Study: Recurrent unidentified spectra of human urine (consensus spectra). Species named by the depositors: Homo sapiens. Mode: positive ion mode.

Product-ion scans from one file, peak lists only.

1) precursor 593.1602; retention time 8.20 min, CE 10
593.1600	100%,
355.0703	3%,
143.0607	2%,
270.8359	2%,
310.3812	2%,
335.0673	2%,
351.0349	2%,
287.0088	2%,
503.9275	2%,
531.6375	2%,
556.0007	2%,
159.1553	2%,
242.2480	2%,
418.4898	2%,
105.0115	1%,
237.7478	1%,
100.0507	1%,
87.9220	1%

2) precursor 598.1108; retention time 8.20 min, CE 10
419.0513	100%,
420.0545	8%,
437.0620	6%,
202.0450	4%,
413.0375	4%

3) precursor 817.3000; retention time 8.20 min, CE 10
553.1872	100%,
553.0807	14%,
287.1002	11%,
552.9745	7%,
571.0658	5%,
265.1185	4%,
378.4337	3%,
704.9769	3%,
368.8532	3%,
473.0990	3%,
423.9322	3%,
560.7181	3%,
731.7910	3%,
477.8758	3%,
181.1561	3%,
368.9190	2%,
485.2391	2%,
521.9163	2%,
330.7314	2%

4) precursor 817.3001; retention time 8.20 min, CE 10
553.1876	100%,
553.0810	3%,
529.1708	2%,
622.3798	2%,
546.4291	2%,
204.9844	2%,
128.0780	2%,
174.8000	2%,
545.4440	2%,
406.6788	2%

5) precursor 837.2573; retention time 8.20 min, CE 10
591.1564	100%,
573.1454	28%,
437.0937	6%,
265.1182	5%,
574.1285	4%,
553.1857	3%,
247.1067	3%,
573.1921	3%,
345.3124	3%,
622.4354	3%,
50.9852	3%,
111.0529	3%,
252.9787	3%,
413.8107	3%,
464.9976	3%,
325.2767	3%,
629.7422	3%,
127.8686	3%,
450.0893	3%,
280.9898	3%,
573.0684	3%,
151.1280	2%,
480.4962	2%,
306.7079	2%,
585.6525	2%,
759.4551	2%

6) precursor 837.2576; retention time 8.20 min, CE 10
591.1558	100%,
573.1437	29%,
437.0922	6%,
573.1917	4%,
553.1854	3%,
490.1575	2%,
265.0904	2%,
479.0963	2%,
183.0641	2%,
67.0317	2%,
317.1907	2%,
768.6740	2%

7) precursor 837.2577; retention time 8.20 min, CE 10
591.1567	100%,
573.1442	30%,
437.0934	5%,
553.1886	4%,
574.1277	3%,
572.1724	3%,
247.1077	2%

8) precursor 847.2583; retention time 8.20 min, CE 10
583.1479	100%,
582.1412	6%,
539.1548	2%

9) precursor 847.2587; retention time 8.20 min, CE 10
583.1480	100%,
582.1422	7%,
539.1567	2%

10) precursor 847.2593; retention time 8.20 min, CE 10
583.1477	100%,
582.1412	8%,
178.2272	4%,
539.1553	2%

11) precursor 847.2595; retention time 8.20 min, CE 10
583.1476	100%,
582.1414	7%,
539.1545	3%,
178.2269	3%

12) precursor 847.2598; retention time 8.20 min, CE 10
583.1481	100%,
582.1417	8%,
539.1555	3%

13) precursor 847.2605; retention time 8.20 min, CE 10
583.1481	100%,
582.1410	7%,
265.1203	2%,
606.0385	2%,
539.1592	2%,
376.2408	2%,
545.6356	2%

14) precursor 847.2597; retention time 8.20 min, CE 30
275.0477	100%,
293.0585	70%,
274.0401	39%,
319.0378	27%,
234.0214	19%,
360.1009	11%,
361.0848	11%,
411.1003	7%,
276.0320	6%,
273.0324	5%,
393.0900	5%,
343.0742	4%,
478.1428	3%,
232.0421	3%,
301.0272	3%,
495.1694	2%

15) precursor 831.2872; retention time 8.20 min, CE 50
259.0750	100%,
277.0856	30%,
192.0328	27%,
160.0277	26%,
142.0171	24%,
206.0485	17%,
116.0015	14%,
218.0485	12%,
260.0591	12%,
134.0120	10%,
97.9909	9%,
188.0379	8%,
56.9644	6%,
210.0434	5%,
224.0590	4%,
278.0696	4%,
203.0335	3%,
236.0590	3%,
227.0699	3%,
185.0230	3%,
242.0485	3%,
178.0383	3%,
124.0065	3%,
159.0437	2%,
191.0376	2%

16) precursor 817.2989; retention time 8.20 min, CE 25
307.0871	100%,
553.1878	86%,
425.1289	24%,
536.1602	9%,
535.1771	8%,
417.1353	7%,
307.1080	4%,
263.0984	4%,
287.1004	3%,
82.8758	3%,
594.8961	3%,
69.9235	3%,
750.0750	3%,
312.7711	3%,
509.1957	3%,
418.1200	3%,
738.2745	3%,
463.5465	3%,
208.2471	3%,
341.1022	3%,
66.9345	3%,
430.4851	3%,
244.0309	3%,
258.0724	2%,
812.7863	2%,
260.7604	2%,
209.9471	2%

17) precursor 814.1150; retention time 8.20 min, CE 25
457.0045	100%,
475.0151	67%,
336.9590	13%,
458.0093	11%,
224.0258	10%,
614.0743	9%,
354.9696	8%,
476.0195	6%,
590.0585	6%,
591.0651	5%,
455.9954	5%,
390.0246	3%,
202.0437	3%,
430.0171	3%,
635.0538	2%

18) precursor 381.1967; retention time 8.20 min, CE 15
117.0851	100%,
277.0479	92%,
278.0458	55%,
295.0585	13%,
205.0471	9%,
296.0564	7%,
338.0781	4%,
265.1179	3%,
263.0681	3%,
249.0531	3%,
178.2247	2%,
114.0659	2%

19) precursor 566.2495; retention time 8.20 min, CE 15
302.1388	100%,
265.1184	18%,
523.1864	12%,
479.1967	10%,
435.1208	10%,
344.1284	6%,
266.1219	5%,
486.1029	4%,
321.0384	4%,
319.0378	3%,
130.0501	2%

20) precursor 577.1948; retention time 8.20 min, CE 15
335.0679	100%,
370.0042	17%,
326.0138	13%,
265.1164	4%,
355.0709	3%,
369.0435	2%,
351.0328	2%,
371.0017	2%

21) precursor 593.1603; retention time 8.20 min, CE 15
593.1600	100%,
351.0331	33%,
369.0435	17%,
410.1234	9%,
464.1166	5%,
255.0641	4%,
328.7745	3%,
420.1317	3%,
352.0374	3%,
505.2254	3%,
108.0511	3%,
135.1025	3%,
193.0092	3%,
454.2562	3%,
106.0765	3%,
215.0939	3%,
97.0293	2%,
251.1780	2%

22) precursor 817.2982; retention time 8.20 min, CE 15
553.1869	100%,
178.2246	4%,
307.0859	3%,
552.2006	2%,
707.6577	2%

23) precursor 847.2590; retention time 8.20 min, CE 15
583.1479	100%,
539.1575	17%,
274.0398	5%,
565.1360	5%,
275.0457	4%,
582.1415	3%,
478.1418	3%,
495.1675	3%,
480.1205	3%,
287.0998	3%,
481.1237	3%,
538.1519	2%

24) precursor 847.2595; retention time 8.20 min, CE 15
583.1480	100%,
539.1568	15%,
565.1380	5%,
582.1432	5%,
538.1522	5%,
495.1682	4%,
274.0400	4%,
411.0989	3%,
480.1219	3%,
481.1238	3%,
293.0585	2%,
521.1492	2%,
379.8880	2%,
319.0383	2%

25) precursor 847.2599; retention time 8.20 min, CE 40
275.0479	100%,
234.0214	93%,
293.0586	59%,
274.0401	35%,
273.0324	20%,
232.0422	18%,
319.0378	16%,
208.0057	11%,
157.9901	8%,
191.0030	7%,
276.0320	6%,
175.0166	5%,
230.0264	4%,
301.0275	3%,
243.0430	3%,
164.9998	3%,
291.0430	3%,
361.0849	3%,
276.0509	3%,
200.9959	3%,
209.0135	2%,
246.0455	2%

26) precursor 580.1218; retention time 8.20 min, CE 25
401.0620	100%,
419.0730	50%,
258.0242	22%,
331.0926	16%,
400.0765	13%,
240.0138	11%,
399.0747	10%,
70.0620	10%,
357.0720	9%,
402.0660	8%,
418.0843	7%,
202.0452	6%,
398.0729	6%,
417.0847	6%,
224.0271	5%,
375.0828	4%,
420.0777	4%,
416.0833	3%,
254.0314	3%,
105.0306	3%,
349.1042	3%,
362.0512	3%,
300.1533	3%,
397.0689	2%,
255.0349	2%

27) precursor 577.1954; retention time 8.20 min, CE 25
335.0680	100%,
326.0138	11%,
258.9706	6%,
309.0759	6%,
206.0250	5%,
152.0322	3%,
353.0659	3%,
570.7330	3%,
258.2708	3%,
291.0657	3%,
446.7296	3%,
393.9930	3%,
93.8769	3%,
363.8970	3%,
245.1069	2%,
190.1607	2%

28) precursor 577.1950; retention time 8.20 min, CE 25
335.0677	100%,
326.0135	25%,
258.9711	8%,
309.0757	5%,
206.0250	5%,
265.1159	5%,
240.9614	4%,
257.9730	4%,
370.0052	4%,
152.0318	3%,
351.0323	3%,
259.9688	2%,
291.0656	2%,
239.9633	2%,
234.9233	2%

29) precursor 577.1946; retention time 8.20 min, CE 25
335.0677	100%,
309.0763	5%,
265.1162	3%,
326.0146	3%,
355.0708	3%,
206.0242	2%,
258.9707	2%,
373.0152	2%,
353.0659	2%,
393.9893	2%

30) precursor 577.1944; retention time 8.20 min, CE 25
335.0679	100%,
326.0134	24%,
258.9711	18%,
240.9607	10%,
370.0042	10%,
178.2264	8%,
206.0245	6%,
265.1162	6%,
309.0760	5%,
257.9742	4%,
239.9626	4%,
259.9704	4%,
152.0321	4%,
335.0916	3%,
130.0501	3%,
291.0649	3%,
248.0359	3%,
241.9594	2%,
371.0027	2%,
327.0124	2%,
195.1498	2%,
305.2016	2%,
511.7604	2%,
239.0950	2%,
118.9449	2%,
58.0003	2%

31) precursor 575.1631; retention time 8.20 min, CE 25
311.0515	100%,
443.1071	26%,
320.0569	20%,
347.0528	6%,
439.0901	5%,
329.0434	5%,
265.1184	5%,
130.0501	5%,
328.0476	5%,
346.0583	4%,
384.0853	4%,
309.0825	4%,
352.1180	3%,
310.0861	3%,
303.0639	3%,
446.0902	3%,
375.0808	3%,
302.0681	3%,
311.0866	3%,
267.0656	3%,
345.0561	3%,
327.0461	3%,
247.1081	2%,
575.1627	2%,
557.1287	2%,
302.0453	2%,
301.0664	2%,
129.0659	2%

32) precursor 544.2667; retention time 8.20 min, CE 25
302.1392	100%,
259.0757	34%,
284.1287	23%,
344.1288	17%,
322.1446	16%,
457.2132	13%,
321.0760	10%,
277.0862	10%,
243.1344	8%,
255.1023	7%,
287.1010	6%,
440.1871	5%,
178.2278	5%,
501.2044	5%,
130.0499	4%,
226.1075	4%,
355.1340	4%,
373.1447	3%,
439.2013	3%,
197.9648	3%,
410.7610	3%,
340.1559	3%,
446.7744	3%,
293.0594	2%,
537.0562	2%,
475.5150	2%,
231.2938	2%,
69.0595	2%,
353.9850	2%,
157.1858	2%

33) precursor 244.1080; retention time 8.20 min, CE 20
156.0916	100%,
203.0344	9%,
221.0451	4%,
85.0286	3%,
102.0917	3%

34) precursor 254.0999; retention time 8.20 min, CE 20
254.0998	100%,
236.0229	27%,
207.9900	14%,
167.9863	13%,
170.0419	11%,
167.0023	10%,
210.0435	10%,
236.1278	9%,
225.0233	8%,
179.0022	7%,
91.0533	6%,
244.0174	6%,
226.0267	5%,
105.0326	5%,
176.9868	4%,
148.1114	4%,
152.0313	4%,
226.0002	4%,
213.0208	4%,
237.0249	4%,
193.9894	4%,
192.0328	3%,
211.1438	3%,
243.0337	3%,
168.9896	3%,
236.0903	3%,
208.0962	2%,
197.0118	2%,
192.0105	2%,
218.0122	2%,
250.0383	2%,
208.0057	2%,
169.0884	2%,
212.0004	2%,
231.0323	2%,
228.0541	2%

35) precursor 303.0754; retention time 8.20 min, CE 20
259.0756	100%,
303.0744	35%,
277.0865	26%,
281.0709	26%,
294.0605	21%,
260.0598	16%,
206.0495	12%,
232.0275	12%,
257.2270	9%,
188.0388	6%,
116.0021	6%,
218.0491	6%,
272.0656	6%,
285.0554	5%,
134.0127	5%,
260.1035	5%,
280.0633	5%,
127.0392	4%,
285.2226	4%,
245.0375	3%,
242.0494	3%,
285.1850	3%,
275.0326	3%,
123.1170	3%,
290.0757	3%,
240.0248	3%,
193.1224	3%,
235.0398	2%,
109.1014	2%,
91.0544	2%,
244.0446	2%,
275.0703	2%,
257.0600	2%,
257.1905	2%,
224.0601	2%,
97.9917	2%

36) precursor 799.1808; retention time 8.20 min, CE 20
455.1128	100%,
321.0760	16%,
535.0695	6%,
303.0654	4%,
259.0757	3%,
339.0866	3%,
567.1762	3%

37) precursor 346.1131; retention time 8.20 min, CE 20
105.0320	100%,
344.0707	69%,
153.0534	64%,
300.0806	55%,
141.0170	45%,
107.0477	42%,
182.1277	37%,
287.0215	25%,
170.0800	23%,
159.0276	17%,
254.0331	15%,
329.0951	15%,
327.1017	14%,
207.0643	10%,
170.0179	9%,
301.0843	9%,
282.0703	8%,
328.1039	7%,
187.1067	6%,
114.0648	6%,
194.0652	6%,
106.0354	5%,
236.0222	5%,
85.0268	5%,
266.1384	4%,
118.0636	4%,
293.0647	4%,
321.0645	4%,
341.9349	4%,
210.0430	4%,
116.0691	4%,
183.1312	4%,
153.1261	4%,
169.0824	4%,
302.0316	3%,
169.0958	3%

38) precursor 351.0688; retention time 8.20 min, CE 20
175.0355	100%,
327.1013	58%,
199.0204	51%,
282.0445	30%,
351.0675	25%,
210.0429	25%,
327.0425	19%,
328.1046	15%,
271.0285	15%,
328.0260	12%,
105.0321	11%,
310.0158	10%,
328.0465	8%,
192.0323	8%,
310.0389	8%,
279.9736	8%,
345.1119	7%,
181.0098	7%,
253.0179	6%,
254.0331	6%,
288.9791	5%,
228.0536	5%,
341.0581	5%,
174.0512	4%,
236.0224	4%,
231.0208	4%,
176.0389	4%,
91.0528	4%,
208.0045	4%,
283.0285	3%,
118.0637	3%,
300.0550	3%,
309.0316	3%,
194.9966	3%,
309.0904	3%,
188.0021	3%

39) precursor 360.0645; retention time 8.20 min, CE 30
234.0214	100%,
275.0479	63%,
293.0585	28%,
232.0421	21%,
208.0057	13%,
157.9901	9%,
243.0428	9%,
191.0030	7%,
221.0810	6%,
259.0755	4%,
183.1494	4%,
184.1528	4%,
175.0165	3%,
209.0134	2%,
200.9957	2%,
225.0323	2%

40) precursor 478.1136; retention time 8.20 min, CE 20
302.0809	100%,
131.0640	14%,
416.0890	9%,
307.0814	7%,
256.0878	6%,
478.1145	5%,
286.0859	3%,
398.0550	3%,
236.1033	2%
